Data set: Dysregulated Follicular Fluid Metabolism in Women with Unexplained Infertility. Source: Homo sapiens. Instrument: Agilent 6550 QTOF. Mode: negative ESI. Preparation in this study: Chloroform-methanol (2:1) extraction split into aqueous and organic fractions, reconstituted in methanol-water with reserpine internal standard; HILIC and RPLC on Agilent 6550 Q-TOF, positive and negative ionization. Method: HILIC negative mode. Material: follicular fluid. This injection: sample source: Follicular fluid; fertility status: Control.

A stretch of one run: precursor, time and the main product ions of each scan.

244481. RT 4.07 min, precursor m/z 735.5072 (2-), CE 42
peak_mz I(rel)
168.0382 1.00
169.0411 0.05
685.5156 0.08
686.5178 0.06
687.5322 0.66
688.5337 0.17

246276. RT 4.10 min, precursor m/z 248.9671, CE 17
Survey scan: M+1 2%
peak_mz I(rel)
182.9728 0.01
248.9665 1.00

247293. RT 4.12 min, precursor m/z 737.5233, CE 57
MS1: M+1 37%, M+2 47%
peak_mz I(rel)
168.0382 1.00
169.0399 0.05
687.5309 0.04

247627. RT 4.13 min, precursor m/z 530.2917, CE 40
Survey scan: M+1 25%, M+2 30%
peak_mz I(rel)
152.9902 0.03
168.0389 0.04
224.0632 0.07
255.2255 1.00
256.2306 0.16

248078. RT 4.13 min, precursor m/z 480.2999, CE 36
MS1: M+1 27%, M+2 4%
peak_mz I(rel)
119.0069 0.03
127.1015 0.02
139.1090 0.04
152.9922 0.09
165.0791 0.02
168.0355 0.03
175.9856 0.02
202.9602 0.02
215.1603 0.04
220.9753 0.03
224.0619 0.08
255.2266 1.00
256.2262 0.18
257.2231 0.03
330.9916 0.03
439.3748 0.02
440.9243 0.04
460.9691 0.03

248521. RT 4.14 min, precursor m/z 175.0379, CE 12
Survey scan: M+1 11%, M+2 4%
peak_mz I(rel)
101.0058 0.08
103.0494 0.02
104.9954 0.08
108.9822 0.10
116.9865 0.02
119.0136 0.28
121.0070 0.07
129.9829 0.07
130.9854 0.09
133.0258 0.09
145.0240 0.09
147.0090 0.05
150.0189 0.03
156.9829 0.03
157.8317 0.03
160.8424 0.02
164.9799 0.04
175.0375 1.00

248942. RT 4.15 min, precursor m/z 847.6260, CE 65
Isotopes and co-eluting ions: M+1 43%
peak_mz I(rel)
168.0383 1.00
169.0410 0.05

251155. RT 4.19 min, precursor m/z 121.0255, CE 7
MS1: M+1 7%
peak_mz I(rel)
121.0142 0.19
121.0259 1.00

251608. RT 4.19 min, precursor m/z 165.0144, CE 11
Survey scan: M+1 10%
peak_mz I(rel)
109.0204 0.14
111.0019 0.12
117.9876 0.03
120.9973 0.20
121.0250 1.00
122.0274 0.55
123.0328 0.20
147.8911 0.25
151.9998 0.34

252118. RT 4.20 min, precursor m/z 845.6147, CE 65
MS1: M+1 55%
peak_mz I(rel)
168.0382 1.00
169.0406 0.02

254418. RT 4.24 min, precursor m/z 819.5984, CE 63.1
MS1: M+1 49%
peak_mz I(rel)
168.0380 1.00
169.0411 0.04
279.2260 0.03

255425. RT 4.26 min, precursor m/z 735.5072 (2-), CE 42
peak_mz I(rel)
168.0381 1.00
169.0371 0.02
685.5148 0.09
686.5151 0.04
687.5303 0.62
688.5317 0.20

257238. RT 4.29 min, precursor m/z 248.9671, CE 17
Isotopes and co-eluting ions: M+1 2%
peak_mz I(rel)
116.0352 0.01
121.0238 0.03
152.0072 0.02
248.9658 1.00

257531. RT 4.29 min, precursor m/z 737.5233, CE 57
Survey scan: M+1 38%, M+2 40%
peak_mz I(rel)
168.0382 1.00
169.0425 0.04
687.5331 0.03

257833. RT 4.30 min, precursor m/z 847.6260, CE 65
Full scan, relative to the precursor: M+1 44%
peak_mz I(rel)
168.0379 1.00
169.0413 0.05

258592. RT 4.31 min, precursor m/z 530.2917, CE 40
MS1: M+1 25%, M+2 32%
peak_mz I(rel)
152.9922 0.03
168.0349 0.03
224.0642 0.10
242.0735 0.03
255.2261 1.00
256.2270 0.18
257.2310 0.03

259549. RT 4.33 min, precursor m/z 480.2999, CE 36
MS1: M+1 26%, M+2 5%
peak_mz I(rel)
152.9894 0.03
168.0374 0.04
217.9926 0.02
224.0633 0.10
224.1489 0.02
225.0671 0.03
254.9534 0.02
255.2264 1.00
256.2285 0.19
257.2266 0.03
315.1840 0.03
362.9828 0.02

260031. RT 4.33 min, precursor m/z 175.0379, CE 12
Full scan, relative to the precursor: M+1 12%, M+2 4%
peak_mz I(rel)
101.0032 0.35
102.0038 0.05
102.9767 0.07
103.0196 0.03
115.0203 0.06
116.9903 0.04
119.0114 0.15
120.0531 0.05
121.0185 0.05
122.0090 0.06
129.0040 0.12
129.0164 0.11
132.9923 0.13
133.0305 0.01
145.0028 0.02
159.8884 0.03
175.0379 1.00

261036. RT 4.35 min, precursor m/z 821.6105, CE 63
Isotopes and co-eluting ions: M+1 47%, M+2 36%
peak_mz I(rel)
168.0377 1.00
169.0374 0.05
279.2253 0.02
771.6177 0.03

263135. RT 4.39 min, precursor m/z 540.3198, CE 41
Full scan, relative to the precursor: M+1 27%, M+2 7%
peak_mz I(rel)
152.9919 0.03
168.0376 0.05
224.0627 0.07
255.2259 1.00
256.2290 0.15

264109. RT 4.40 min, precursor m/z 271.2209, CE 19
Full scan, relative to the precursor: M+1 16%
peak_mz I(rel)
108.0138 0.04
139.9978 0.06
169.0161 0.04
171.0596 0.03
197.0116 0.06
204.9536 0.04
205.9864 0.05
206.9647 0.05
209.0790 0.04
221.1865 0.06
225.2151 1.00
226.2205 0.27
228.0437 0.05
229.0070 0.04
234.9840 0.07
253.0000 0.04
254.9700 0.07
271.2208 0.71

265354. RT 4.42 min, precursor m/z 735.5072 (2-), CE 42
peak_mz I(rel)
168.0381 1.00
169.0403 0.03
303.2233 0.03
685.5156 0.10
686.5188 0.04
687.5300 0.68
688.5350 0.23

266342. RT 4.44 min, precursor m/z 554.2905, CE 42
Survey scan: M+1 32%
peak_mz I(rel)
152.9906 0.05
168.0357 0.06
224.0644 0.19
242.0744 0.05
255.2249 0.03
269.2421 0.06
270.2465 0.02
279.2252 1.00
280.2287 0.28
281.2408 0.66
282.2434 0.10
283.2039 0.02
283.2575 0.63

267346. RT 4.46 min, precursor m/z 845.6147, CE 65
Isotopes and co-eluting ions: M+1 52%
peak_mz I(rel)
168.0375 1.00
169.0403 0.06
283.2532 0.04
305.2386 0.03
390.9745 0.02

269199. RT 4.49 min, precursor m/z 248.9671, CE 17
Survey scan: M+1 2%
peak_mz I(rel)
108.9862 0.03
116.9837 0.02
145.1028 0.01
157.0276 0.01
230.9999 0.01
248.9670 1.00

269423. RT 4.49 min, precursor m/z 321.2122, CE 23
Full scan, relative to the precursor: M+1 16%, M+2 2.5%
peak_mz I(rel)
100.0081 0.06
145.0181 0.05
173.0781 0.04
182.9969 0.04
190.9854 0.04
195.8232 0.04
196.9991 0.04
202.9917 0.05
209.0894 0.57
210.0571 0.07
210.0868 0.06
211.0842 0.04
216.9785 0.04
252.9697 0.05
263.1352 0.05
272.9630 0.04
282.9707 0.04
321.2118 1.00

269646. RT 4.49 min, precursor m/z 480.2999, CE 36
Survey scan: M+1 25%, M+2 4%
peak_mz I(rel)
110.8962 0.02
134.0641 0.02
168.0401 0.05
168.9859 0.02
224.0617 0.10
255.2254 1.00
256.2286 0.17
257.2354 0.02
321.2121 0.03

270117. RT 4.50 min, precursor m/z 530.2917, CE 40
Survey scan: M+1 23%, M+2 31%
peak_mz I(rel)
168.0373 0.04
224.0611 0.05
242.0741 0.03
255.2257 1.00
256.2289 0.19

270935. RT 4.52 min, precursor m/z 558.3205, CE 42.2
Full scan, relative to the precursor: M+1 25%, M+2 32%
peak_mz I(rel)
152.9896 0.02
168.0363 0.04
224.0639 0.09
242.0725 0.03
281.2411 0.07
283.2562 1.00
284.2593 0.21
285.2595 0.02

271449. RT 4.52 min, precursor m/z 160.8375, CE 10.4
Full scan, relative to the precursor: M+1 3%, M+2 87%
peak_mz I(rel)
118.0248 0.43
118.9873 0.17
118.9982 0.10
119.0485 0.05
130.8654 0.14
160.8373 1.00

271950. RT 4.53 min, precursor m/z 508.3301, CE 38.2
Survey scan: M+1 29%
peak_mz I(rel)
152.9899 0.05
168.0361 0.07
224.0624 0.13
283.2562 1.00
284.2590 0.16

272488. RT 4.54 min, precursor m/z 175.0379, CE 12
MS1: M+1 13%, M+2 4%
peak_mz I(rel)
101.0011 0.08
102.9645 0.06
102.9828 0.33
103.0140 0.04
104.9959 0.07
116.9994 0.09
118.9910 0.08
119.0124 0.22
127.9725 0.05
132.9927 0.12
134.9641 0.04
142.9841 0.08
143.0049 0.05
145.0318 0.22
147.0344 0.04
149.0042 0.07
157.0314 0.11
175.0392 1.00

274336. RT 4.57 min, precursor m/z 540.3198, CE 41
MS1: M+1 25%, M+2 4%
peak_mz I(rel)
152.9922 0.03
168.0387 0.03
224.0612 0.05
255.2263 1.00
256.2311 0.17

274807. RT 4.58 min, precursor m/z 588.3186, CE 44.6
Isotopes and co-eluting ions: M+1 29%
peak_mz I(rel)
101.0752 0.07
152.9918 0.31
162.9735 0.06
168.0370 0.27
176.9895 0.08
206.9949 0.06
217.0241 0.06
224.0611 0.40
225.1771 0.07
242.0716 0.24
285.2184 0.11
303.2236 1.00
304.2293 0.11
305.1797 0.07
305.2410 0.66
306.2441 0.17
414.9665 0.06
428.9736 0.07

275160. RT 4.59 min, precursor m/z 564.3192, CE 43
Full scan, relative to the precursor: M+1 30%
peak_mz I(rel)
152.9918 0.09
168.0381 0.10
224.0627 0.27
242.0709 0.02
279.2251 0.84
280.1913 0.03
280.2265 0.18
281.2407 1.00
282.2438 0.21
283.2569 0.87
506.3191 0.02

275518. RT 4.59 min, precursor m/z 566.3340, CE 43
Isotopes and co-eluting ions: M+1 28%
peak_mz I(rel)
152.9906 0.04
168.0343 0.04
224.0618 0.12
242.0743 0.02
281.2404 0.34
282.2437 0.07
283.2569 1.00
284.2610 0.18

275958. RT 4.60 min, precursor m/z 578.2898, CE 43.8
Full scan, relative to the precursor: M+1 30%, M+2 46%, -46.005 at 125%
peak_mz I(rel)
125.9848 0.08
137.1303 0.09
152.9755 0.08
152.9920 0.38
168.0374 0.32
169.0350 0.14
177.0869 0.11
224.0240 0.09
224.0620 0.94
225.0695 0.10
242.0714 0.11
259.2362 0.20
297.0165 0.08
303.2252 0.89
304.2289 0.26
305.2416 1.00
306.2439 0.26
345.9851 0.10

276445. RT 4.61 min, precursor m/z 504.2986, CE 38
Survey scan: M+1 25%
peak_mz I(rel)
152.9923 0.14
168.0370 0.18
194.0461 0.03
224.0193 0.03
224.0628 0.31
242.0739 0.05
279.2261 1.00
280.2296 0.29
281.2396 0.67
282.2452 0.15
283.2558 0.84
409.9601 0.03

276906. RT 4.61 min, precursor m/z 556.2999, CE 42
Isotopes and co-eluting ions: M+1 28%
peak_mz I(rel)
152.9902 0.05
168.0385 0.08
224.0627 0.18
225.0681 0.02
242.0719 0.02
279.2239 0.15
280.2290 0.04
281.2399 0.44
282.2433 0.09
283.2564 1.00
284.2594 0.16

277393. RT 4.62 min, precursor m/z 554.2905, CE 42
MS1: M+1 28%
peak_mz I(rel)
152.9909 0.06
168.0383 0.12
224.0625 0.22
225.0659 0.02
242.0744 0.06
269.2412 0.06
279.2256 1.00
280.2279 0.20
281.2407 0.66
282.2434 0.11
283.2568 0.50

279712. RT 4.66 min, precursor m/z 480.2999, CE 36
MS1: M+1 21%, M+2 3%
peak_mz I(rel)
152.9892 0.04
168.0392 0.04
224.0352 0.03
224.0644 0.15
242.0755 0.05
255.2267 1.00
256.2291 0.19

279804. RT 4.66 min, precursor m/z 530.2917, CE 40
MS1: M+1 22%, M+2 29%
peak_mz I(rel)
152.9928 0.03
224.0630 0.07
255.2267 1.00
256.2303 0.16

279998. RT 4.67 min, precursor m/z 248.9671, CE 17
peak_mz I(rel)
108.9879 0.01
154.9724 0.02
166.9813 0.01
211.9840 0.01
248.9655 1.00

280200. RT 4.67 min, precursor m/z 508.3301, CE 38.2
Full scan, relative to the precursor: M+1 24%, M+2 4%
peak_mz I(rel)
125.0289 0.02
152.9895 0.03
168.0376 0.08
170.0451 0.02
220.9776 0.02
224.0643 0.07
227.1919 0.03
283.2570 1.00
284.2607 0.25
285.2607 0.03
434.9983 0.02

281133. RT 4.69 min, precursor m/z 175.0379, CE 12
peak_mz I(rel)
101.0005 0.05
102.0022 0.17
103.0200 0.06
108.9858 0.05
114.9766 0.07
116.9640 0.09
116.9981 0.08
119.0116 0.11
132.9893 0.13
133.0294 0.08
142.9299 0.01
145.0275 0.07
157.0059 0.04
175.0378 1.00

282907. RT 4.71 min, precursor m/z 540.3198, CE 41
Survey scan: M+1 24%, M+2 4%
peak_mz I(rel)
152.9888 0.03
168.0347 0.03
224.0600 0.06
255.2273 1.00
256.2303 0.15

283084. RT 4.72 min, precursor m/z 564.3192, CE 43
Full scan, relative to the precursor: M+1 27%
peak_mz I(rel)
127.1055 0.03
152.9919 0.09
168.0379 0.09
184.0672 0.03
194.0534 0.04
224.0262 0.03
224.0652 0.23
225.2133 0.03
242.0500 0.03
242.0699 0.03
279.2259 1.00
280.2306 0.18
281.1863 0.04
281.2404 0.33
282.2433 0.11
283.2282 0.11
283.2579 0.31
525.9595 0.03

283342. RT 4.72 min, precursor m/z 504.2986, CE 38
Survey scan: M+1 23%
peak_mz I(rel)
152.9891 0.05
168.0180 0.02
168.0369 0.10
170.0420 0.03
224.0613 0.16
225.0669 0.03
227.1978 0.07
228.1856 0.02
242.0732 0.04
251.9771 0.03
279.2260 1.00
280.1846 0.03
280.2268 0.23
281.2421 0.43
282.2456 0.07
283.2565 0.36
377.9948 0.02
397.9250 0.02

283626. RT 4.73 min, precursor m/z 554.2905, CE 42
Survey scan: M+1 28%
peak_mz I(rel)
152.9910 0.03
168.0381 0.07
224.0632 0.15
242.0770 0.07
243.0786 0.03
269.2436 0.07
279.2263 1.00
280.2024 0.06
280.2295 0.17
281.2411 0.32
282.2454 0.06
283.2172 0.04
283.2558 0.18

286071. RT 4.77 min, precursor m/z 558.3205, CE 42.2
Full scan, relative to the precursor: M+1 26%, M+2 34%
peak_mz I(rel)
136.0788 0.02
152.9922 0.03
160.9882 0.02
168.0387 0.09
224.0627 0.12
242.0737 0.03
281.2439 0.13
283.2570 1.00
284.2229 0.02
284.2605 0.21
285.2585 0.02
493.9915 0.02

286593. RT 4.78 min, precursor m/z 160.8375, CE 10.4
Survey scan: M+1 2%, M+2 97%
peak_mz I(rel)
108.0104 0.10
118.0292 0.14
121.0391 0.12
140.9966 0.05
143.0470 0.27
144.8873 0.17
160.8347 1.00

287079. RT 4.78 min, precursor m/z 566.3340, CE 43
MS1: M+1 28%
peak_mz I(rel)
152.9913 0.06
165.9146 0.03
168.0244 0.02
168.0367 0.03
224.0620 0.14
225.0669 0.02
242.0721 0.05
279.2200 0.03
280.2148 0.02
281.2414 0.39
282.2411 0.06
283.2567 1.00
284.2596 0.22
297.2368 0.03

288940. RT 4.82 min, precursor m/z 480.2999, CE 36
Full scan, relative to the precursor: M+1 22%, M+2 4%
peak_mz I(rel)
168.0382 0.05
224.0638 0.12
242.0771 0.03
255.2261 1.00
256.2279 0.15
257.2311 0.03
390.9941 0.02

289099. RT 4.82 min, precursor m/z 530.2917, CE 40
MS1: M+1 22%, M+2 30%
peak_mz I(rel)
152.9855 0.03
168.0383 0.03
224.0644 0.08
255.1840 0.02
255.2266 1.00
256.2294 0.14

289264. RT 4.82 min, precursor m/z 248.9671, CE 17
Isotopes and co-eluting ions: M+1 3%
peak_mz I(rel)
134.0394 0.01
136.9836 0.01
189.0852 0.02
205.1555 0.03
230.9978 0.02
248.9663 1.00

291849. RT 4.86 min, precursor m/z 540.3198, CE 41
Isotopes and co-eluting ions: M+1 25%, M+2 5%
peak_mz I(rel)
152.9920 0.05
168.0398 0.03
224.0601 0.07
237.2209 0.02
242.0656 0.02
255.1815 0.04
255.2263 1.00
256.2293 0.20

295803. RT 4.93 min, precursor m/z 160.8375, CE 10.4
peak_mz I(rel)
118.0207 0.72
135.9968 1.00

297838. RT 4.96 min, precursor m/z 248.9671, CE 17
peak_mz I(rel)
123.0246 0.03
132.8367 0.01
134.0454 0.01
137.0148 0.01
145.0021 0.03
161.0118 0.02
198.9882 0.01
204.9964 0.01
209.0186 0.01
248.9662 1.00

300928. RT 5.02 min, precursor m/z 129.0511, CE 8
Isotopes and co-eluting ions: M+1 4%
peak_mz I(rel)
116.0045 0.45
129.0517 1.00

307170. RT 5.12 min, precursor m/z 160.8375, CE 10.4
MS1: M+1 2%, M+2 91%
peak_mz I(rel)
116.9261 0.05
118.0246 0.26
123.0049 0.11
134.0232 0.08
160.8374 1.00

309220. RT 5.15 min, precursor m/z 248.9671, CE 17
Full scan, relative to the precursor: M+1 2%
peak_mz I(rel)
123.0432 0.01
125.0453 0.02
125.8519 0.02
136.9983 0.02
173.8898 0.01
178.8701 0.01
230.9827 0.01
248.9665 1.00

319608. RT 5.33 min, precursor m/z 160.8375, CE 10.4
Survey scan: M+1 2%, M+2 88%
peak_mz I(rel)
118.0284 0.57
142.9174 0.19
147.0048 0.15
160.8390 1.00

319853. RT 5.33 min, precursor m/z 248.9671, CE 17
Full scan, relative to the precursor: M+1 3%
peak_mz I(rel)
106.0906 0.04
139.9397 0.01
173.0369 0.03
177.8531 0.01
179.8452 0.01
186.9791 0.01
233.0026 0.01
246.7694 0.01
248.9670 1.00

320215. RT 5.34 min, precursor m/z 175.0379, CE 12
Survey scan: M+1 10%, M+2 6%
peak_mz I(rel)
100.9997 0.19
102.9822 0.12
107.0435 0.15
113.0174 0.08
117.9904 0.03
118.9970 0.14
119.0136 0.37
120.0035 0.01
120.0112 0.05
131.9866 0.11
132.0192 0.01
132.9127 0.06
133.9921 0.06
143.0030 0.10
143.0215 0.02
148.9957 0.05
175.0379 1.00

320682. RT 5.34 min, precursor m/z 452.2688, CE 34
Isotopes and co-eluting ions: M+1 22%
peak_mz I(rel)
125.0950 0.03
140.0086 0.07
152.9891 0.04
153.9970 0.03
171.9398 0.02
187.1260 0.02
196.0336 0.08
214.0427 0.06
227.1842 0.03
228.9979 0.03
255.2266 1.00
256.2287 0.25
257.2379 0.03
262.9709 0.02
283.2598 0.10
333.9832 0.02
388.4728 0.02
405.9302 0.03

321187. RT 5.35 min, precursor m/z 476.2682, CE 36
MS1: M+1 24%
peak_mz I(rel)
108.9869 0.05
140.0075 0.07
152.9926 0.06
192.9786 0.08
195.9165 0.08
196.0298 0.26
197.0333 0.06
214.0387 0.11
255.2239 0.14
279.2258 1.00
280.2304 0.30
281.2406 0.20
282.2453 0.06
283.2564 0.19
324.9615 0.08
324.9972 0.06
346.9896 0.05
371.2616 0.05

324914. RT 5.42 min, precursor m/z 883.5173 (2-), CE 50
peak_mz I(rel)
152.9917 0.32
205.1908 0.03
222.9947 0.17
241.0058 0.84
259.0163 0.09
259.2366 0.07
281.2404 0.04
283.2569 1.00
284.2593 0.11
297.0307 0.11
303.2252 0.96
304.2288 0.14
315.0411 0.05
419.2464 0.15
581.2974 0.12
599.3065 0.04
885.5333 0.16
886.5369 0.06

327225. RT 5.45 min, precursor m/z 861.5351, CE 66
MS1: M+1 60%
peak_mz I(rel)
152.9915 0.36
204.9812 0.02
222.9978 0.16
223.9977 0.02
232.9601 0.03
241.0066 0.46
242.0103 0.04
255.0144 0.03
259.0150 0.03
279.2256 0.83
280.2294 0.18
281.2411 0.30
282.2465 0.05
283.2083 0.07
283.2570 1.00
284.2612 0.23
285.2603 0.04
315.0404 0.04

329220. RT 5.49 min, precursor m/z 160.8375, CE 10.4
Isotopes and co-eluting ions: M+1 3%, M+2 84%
peak_mz I(rel)
102.9909 0.17
118.0245 0.03
160.8388 1.00

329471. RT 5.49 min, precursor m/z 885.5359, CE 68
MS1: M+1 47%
peak_mz I(rel)
152.9914 0.38
222.9936 0.12
224.2470 0.06
241.0080 0.50
242.0049 0.12
259.0140 0.09
283.2561 1.00
284.2622 0.25
285.2603 0.07
296.9870 0.08
303.2219 0.22
304.2266 0.06
305.2196 0.13
305.2430 0.34
306.2480 0.06
386.1965 0.11
418.9839 0.06
458.0123 0.06

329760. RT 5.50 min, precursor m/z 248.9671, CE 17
peak_mz I(rel)
137.9823 0.01
144.9856 0.02
160.8644 0.02
162.8274 0.01
169.8636 0.01
173.0620 0.04
180.1024 0.01
180.9810 0.02
201.0152 0.02
202.9866 0.01
229.9818 0.01
235.9937 0.03
248.9670 1.00

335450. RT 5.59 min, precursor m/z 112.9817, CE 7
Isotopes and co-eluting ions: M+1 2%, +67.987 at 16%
peak_mz I(rel)
112.9841 1.00

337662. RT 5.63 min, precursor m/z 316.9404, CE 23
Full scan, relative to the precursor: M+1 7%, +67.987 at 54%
peak_mz I(rel)
112.9814 1.00
188.0377 0.03

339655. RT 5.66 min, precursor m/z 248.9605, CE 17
peak_mz I(rel)
112.9590 0.14
112.9817 1.00
140.9884 0.07
